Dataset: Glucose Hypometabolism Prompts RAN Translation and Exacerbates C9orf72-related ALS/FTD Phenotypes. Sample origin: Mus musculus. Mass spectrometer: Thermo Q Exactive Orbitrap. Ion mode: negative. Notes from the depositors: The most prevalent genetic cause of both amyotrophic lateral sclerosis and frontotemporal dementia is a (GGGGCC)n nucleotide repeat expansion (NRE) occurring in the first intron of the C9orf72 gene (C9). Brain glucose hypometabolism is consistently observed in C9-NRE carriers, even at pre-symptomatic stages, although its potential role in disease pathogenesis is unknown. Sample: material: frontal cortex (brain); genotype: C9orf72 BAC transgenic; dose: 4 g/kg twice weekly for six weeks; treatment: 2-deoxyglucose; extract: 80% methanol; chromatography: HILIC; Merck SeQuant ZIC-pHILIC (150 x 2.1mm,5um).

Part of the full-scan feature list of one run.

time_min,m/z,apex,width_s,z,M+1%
11.72,139.004,8.5e4,36,-,-
11.72,261.059,7.2e4,6,-,-
11.72,112.012,6.0e4,20,-,-
11.72,360.922,5.3e4,7,-,-
11.72,344.917,5.2e4,5,-,-
11.72,267.939,5.1e4,14,-,-
11.72,127.998,5.0e4,20,-,-
11.74,449.070,4.1e5,10,1,16
11.74,379.069,4.1e5,15,-,-
11.74,203.067,2.0e5,12,-,-
11.74,366.108,1.8e5,13,-,-
11.74,89.023,1.2e5,16,-,-
11.74,283.030,1.1e5,14,-,-
11.74,580.122,1.0e5,8,-,-
11.74,361.007,8.6e4,13,-,-
11.74,151.061,6.7e4,22,-,-
11.74,166.051,6.6e4,19,-,-
11.74,139.007,5.7e4,18,-,-
11.74,278.088,5.6e4,10,-,-
11.74,179.035,5.5e4,23,-,-
11.74,329.015,5.2e4,25,-,-
11.74,230.067,5.2e4,5,-,-
11.74,153.019,4.6e4,21,-,-
11.74,118.023,4.2e4,24,-,-
11.74,128.073,3.8e4,12,-,-
11.76,122.025,2.2e5,8,-,-
11.76,239.017,1.6e5,11,-,-
11.76,188.047,1.5e5,5,-,-
11.76,295.031,1.4e5,10,-,-
11.76,360.016,1.2e5,7,-,-
11.76,396.083,1.1e5,14,-,-
11.76,156.066,9.3e4,34,-,-
11.76,185.057,8.5e4,7,-,-
11.76,372.971,8.4e4,13,-,-
11.76,308.098,8.1e4,19,-,-
11.76,415.006,7.5e4,6,-,-
11.76,205.072,5.7e4,13,-,-
11.76,273.986,5.7e4,6,-,-
11.76,317.054,5.3e4,7,-,-
11.76,465.065,5.3e4,6,-,-
11.76,103.004,5.2e4,25,-,-
11.76,294.993,4.0e4,24,-,-
11.78,357.104,1.7e5,12,-,-
11.78,217.083,1.0e5,10,-,-
11.78,193.024,9.8e4,29,-,-
11.78,447.096,9.5e4,12,-,-
11.78,151.051,6.6e4,23,-,-
11.78,247.093,5.8e4,11,-,-
11.78,305.995,5.6e4,11,-,-
11.78,185.082,5.2e4,25,-,-
11.78,171.077,3.7e4,13,-,-
11.78,151.026,3.7e4,13,-,-
11.78,83.025,3.4e4,18,-,-
11.80,170.046,3.8e5,11,1,9
11.80,243.062,3.0e5,13,1,10
11.80,144.066,3.0e5,13,-,-
11.80,233.041,1.3e5,11,-,-
11.80,140.055,1.3e5,7,-,-
11.80,273.050,1.1e5,11,-,-
11.80,287.065,6.7e4,12,-,-
11.80,184.061,5.6e4,17,-,-
11.80,116.983,5.6e4,30,-,-
11.80,218.030,5.0e4,18,-,-
11.80,254.078,5.0e4,10,-,-
11.80,146.054,4.4e4,16,-,-
11.80,279.037,4.0e4,13,-,-
11.80,351.100,4.0e4,6,-,-
11.80,140.021,3.9e4,12,-,-
11.80,139.785,3.3e4,6,-,-
11.82,380.083,1.5e5,11,-,-
11.82,219.978,1.3e5,10,-,-
11.82,221.025,1.2e5,24,-,-
11.82,141.009,1.2e5,13,-,-
11.82,237.989,1.2e5,11,-,-
11.82,115.076,9.6e4,26,-,-
11.82,189.053,8.8e4,8,-,-
11.82,377.120,7.6e4,5,-,-
11.82,147.946,6.9e4,24,-,-
11.82,295.966,5.9e4,10,-,-
11.82,585.051,4.4e4,5,-,-
11.82,189.040,4.2e4,20,-,-
11.82,72.993,4.0e4,13,-,-
11.82,172.025,4.0e4,10,-,-
11.82,329.075,4.0e4,5,-,-
11.82,150.002,3.7e4,11,-,-
11.82,128.040,3.6e4,10,-,-
11.82,86.025,3.6e4,17,-,-
11.82,131.046,3.4e4,5,-,-
11.82,212.075,3.1e4,16,-,-
11.82,398.094,2.9e4,7,-,-
11.82,127.076,2.9e4,19,-,-
11.82,112.015,2.7e4,13,-,-
11.84,222.015,4.2e5,15,-,-
11.84,142.016,2.5e5,11,-,-
11.84,444.032,1.5e5,10,-,-
11.84,422.050,1.1e5,8,-,-
11.84,704.088,7.8e4,5,-,-
11.84,563.069,5.8e4,7,-,-
11.84,506.156,4.3e4,12,-,-
11.84,117.075,3.8e4,15,-,-
